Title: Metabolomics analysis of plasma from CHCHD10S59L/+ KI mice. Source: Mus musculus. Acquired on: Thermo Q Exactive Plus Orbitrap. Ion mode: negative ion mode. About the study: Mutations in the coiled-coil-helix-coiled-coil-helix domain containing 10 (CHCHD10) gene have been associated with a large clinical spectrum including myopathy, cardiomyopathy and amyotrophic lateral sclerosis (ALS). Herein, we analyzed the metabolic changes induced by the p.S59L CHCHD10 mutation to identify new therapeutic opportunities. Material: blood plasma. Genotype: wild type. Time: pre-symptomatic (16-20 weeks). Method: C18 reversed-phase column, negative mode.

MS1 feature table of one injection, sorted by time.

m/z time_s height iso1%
456.864 40 6.8e5 -
622.856 40 4.8e5 -
102.987 40 4.0e5 -
133.923 40 3.8e5 -
654.809 40 3.7e5 -
427.857 40 3.7e5 -
411.882 40 3.5e5 -
388.877 40 2.5e5 -
690.842 40 2.4e5 -
476.922 40 2.2e5 -
495.845 40 1.8e5 -
526.848 40 1.6e5 -
758.825 40 1.4e5 -
576.861 41 9.2e5 19
592.837 41 9.1e5 12
524.850 41 8.9e5 -
660.824 41 6.8e5 13
644.849 41 5.6e5 -
676.799 41 5.2e5 -
560.886 41 5.1e5 -
608.812 41 4.6e5 -
728.811 41 3.7e5 28
498.916 41 3.0e5 -
540.825 41 2.8e5 -
712.837 41 2.7e5 -
628.873 41 2.6e5 -
439.889 41 2.1e5 -
102.956 41 2.0e5 -
420.842 41 1.7e5 -
246.937 41 1.5e5 -
780.822 41 1.5e5 -
511.820 41 1.4e5 -
243.941 41 1.3e5 -
517.836 41 1.2e5 -
514.892 41 8.4e5 17
430.929 41 5.9e5 19
371.902 41 5.5e5 -
387.876 41 4.5e5 -
184.915 41 3.9e5 -
744.785 41 3.3e5 -
